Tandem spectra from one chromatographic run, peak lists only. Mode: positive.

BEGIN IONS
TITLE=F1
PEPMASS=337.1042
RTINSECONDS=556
117.091 16
186.889 14
204.130 10
280.151 6
319.274 15
335.167 15
337.107 100
END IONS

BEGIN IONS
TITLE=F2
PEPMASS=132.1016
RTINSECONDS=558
86.097 27
86.941 13
87.101 21
124.965 28
132.105 100
END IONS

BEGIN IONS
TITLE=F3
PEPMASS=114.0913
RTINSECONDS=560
86.062 8
114.092 100
END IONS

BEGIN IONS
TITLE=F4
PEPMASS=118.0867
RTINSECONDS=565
100.077 10
118.085 100
END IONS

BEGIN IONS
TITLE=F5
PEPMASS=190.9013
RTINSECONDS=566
121.967 16
151.942 100
END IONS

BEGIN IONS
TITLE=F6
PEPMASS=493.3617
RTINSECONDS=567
158.967 14
175.033 13
176.996 7
177.097 12
228.873 10
230.932 14
270.027 17
271.218 22
299.720 3
310.834 9
329.234 24
358.819 12
373.783 16
392.968 21
393.971 19
399.272 14
401.288 10
402.286 12
402.714 11
413.063 15
424.318 8
471.317 10
473.345 20
474.341 14
490.312 9
491.400 13
493.363 100
END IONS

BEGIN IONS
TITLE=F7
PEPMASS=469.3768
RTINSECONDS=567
129.091 14
129.126 10
131.103 20
145.119 12
178.171 3
183.018 12
231.792 11
235.189 13
239.137 18
287.171 26
301.356 5
306.112 9
320.040 11
335.186 12
380.300 13
425.800 9
469.380 100
END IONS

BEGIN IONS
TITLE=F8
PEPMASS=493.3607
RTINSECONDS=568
150.023 12
163.136 7
278.891 7
299.178 16
329.227 12
336.835 10
365.181 13
369.244 5
383.273 14
387.271 15
401.293 9
455.333 11
471.001 5
473.345 7
490.429 6
491.062 8
493.360 100
END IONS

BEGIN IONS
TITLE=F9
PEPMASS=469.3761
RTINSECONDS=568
97.099 12
117.093 15
158.022 3
165.043 14
189.042 12
228.016 16
235.168 15
242.016 18
269.028 8
270.947 9
287.175 27
288.832 7
305.243 7
451.362 9
467.398 11
469.379 100
END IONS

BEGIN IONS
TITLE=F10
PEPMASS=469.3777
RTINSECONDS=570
134.978 11
154.096 8
189.083 9
190.907 10
207.062 7
285.145 9
285.831 2
300.926 4
303.104 10
307.239 6
336.936 4
366.294 9
374.836 7
409.204 8
467.367 10
469.378 100
END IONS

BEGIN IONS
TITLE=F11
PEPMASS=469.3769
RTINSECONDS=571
104.971 5
145.123 7
154.084 3
162.905 4
165.139 7
188.904 4
217.047 3
254.991 4
284.088 5
287.182 3
298.972 7
301.000 3
336.188 5
376.183 3
437.257 3
469.380 100
END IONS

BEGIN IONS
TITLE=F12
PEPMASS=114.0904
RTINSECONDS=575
114.063 19
114.092 100
114.429 4
END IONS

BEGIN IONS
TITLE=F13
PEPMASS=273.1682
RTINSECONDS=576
82.943 37
135.974 26
151.149 23
169.099 36
231.962 22
250.047 9
273.170 100
END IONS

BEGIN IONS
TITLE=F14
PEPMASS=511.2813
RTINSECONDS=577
135.119 21
142.937 100
160.956 31
160.987 17
162.902 22
279.154 15
284.153 15
284.904 18
331.188 14
352.819 18
373.128 28
374.977 6
444.972 12
446.960 21
465.758 14
475.124 4
493.383 13
493.421 14
507.829 15
511.284 46
END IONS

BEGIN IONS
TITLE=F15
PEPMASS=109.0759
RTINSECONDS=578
107.519 13
109.078 100
END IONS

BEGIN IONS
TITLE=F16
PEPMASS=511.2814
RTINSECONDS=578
142.938 100
144.935 29
160.940 10
176.115 15
247.019 6
254.251 10
273.176 10
291.109 10
314.127 10
337.116 9
338.834 4
469.377 9
470.375 6
508.460 6
511.283 23
END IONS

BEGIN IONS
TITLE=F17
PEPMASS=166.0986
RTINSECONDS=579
112.098 18
124.085 23
128.922 15
148.084 24
148.131 18
150.066 15
166.101 100
END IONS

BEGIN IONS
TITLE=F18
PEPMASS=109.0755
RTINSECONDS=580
86.004 26
109.076 100
END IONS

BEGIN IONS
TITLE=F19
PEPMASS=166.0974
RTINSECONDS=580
80.951 18
126.076 22
166.100 100
END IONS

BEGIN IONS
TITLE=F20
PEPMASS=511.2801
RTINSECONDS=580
138.908 18
142.941 100
160.948 24
249.158 17
254.245 14
268.124 12
271.271 15
272.317 11
373.208 15
376.979 7
381.801 12
385.006 19
392.324 13
396.203 25
400.316 14
421.937 14
422.810 28
451.950 4
465.781 12
469.365 20
496.873 4
505.311 18
508.591 22
509.266 14
509.492 48
509.754 4
END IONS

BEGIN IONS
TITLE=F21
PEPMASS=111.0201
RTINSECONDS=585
109.019 100
END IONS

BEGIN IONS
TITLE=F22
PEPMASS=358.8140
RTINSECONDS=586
107.959 26
132.992 47
190.898 100
222.978 68
255.153 33
334.995 32
357.232 51
END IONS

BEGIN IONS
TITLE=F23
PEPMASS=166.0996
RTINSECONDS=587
95.070 9
124.088 100
125.083 40
148.086 31
END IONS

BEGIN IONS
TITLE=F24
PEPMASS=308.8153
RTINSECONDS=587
82.941 85
173.035 60
190.895 100
221.151 59
294.819 20
294.894 48
295.186 19
307.190 97
END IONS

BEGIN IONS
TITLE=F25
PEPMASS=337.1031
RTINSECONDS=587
80.948 18
93.957 7
167.069 24
234.188 20
264.120 8
268.999 12
335.166 12
337.104 100
END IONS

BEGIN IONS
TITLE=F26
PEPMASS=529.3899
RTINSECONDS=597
90.978 6
142.940 5
158.965 5
181.120 5
190.984 6
216.920 6
226.951 27
227.957 5
362.930 6
412.867 5
437.837 3
461.031 6
471.326 6
473.336 4
511.286 4
513.298 7
526.806 3
527.280 5
529.386 100
END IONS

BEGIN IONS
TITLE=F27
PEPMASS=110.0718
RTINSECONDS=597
108.518 5
110.072 100
END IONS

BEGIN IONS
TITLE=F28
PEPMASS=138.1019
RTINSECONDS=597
97.075 8
138.102 100
END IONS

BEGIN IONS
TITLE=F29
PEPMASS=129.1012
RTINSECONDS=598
87.089 17
129.103 100
END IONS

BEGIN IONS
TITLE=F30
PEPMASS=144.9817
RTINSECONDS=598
84.959 22
85.964 6
102.962 5
103.973 5
117.965 6
120.980 24
121.967 100
122.003 5
122.026 2
128.023 3
138.991 12
140.994 5
144.981 52
END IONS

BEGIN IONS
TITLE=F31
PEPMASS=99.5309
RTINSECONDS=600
77.999 3
79.017 18
82.006 4
86.023 5
87.004 31
88.023 100
89.030 4
90.006 4
91.006 5
91.029 4
92.020 5
96.010 23
97.028 40
98.009 4
END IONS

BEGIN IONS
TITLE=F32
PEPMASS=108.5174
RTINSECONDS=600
86.007 84
87.003 74
89.963 62
90.948 100
95.947 31
96.009 33
97.006 9
97.028 28
98.014 69
100.031 34
107.011 40
END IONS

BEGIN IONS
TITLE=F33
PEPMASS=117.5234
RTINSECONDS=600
98.349 71
98.707 69
102.163 23
113.962 100
END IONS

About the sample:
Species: Homo sapiens
MS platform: maXis
Preparation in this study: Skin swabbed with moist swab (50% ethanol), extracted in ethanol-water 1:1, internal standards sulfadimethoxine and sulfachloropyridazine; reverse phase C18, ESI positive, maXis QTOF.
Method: C18 reverse phase, ESI positive, maXis
Extract: ethanol-water 1:1
Clinical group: healthy
Material: facial skin swab
Data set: Shiseido skin samples
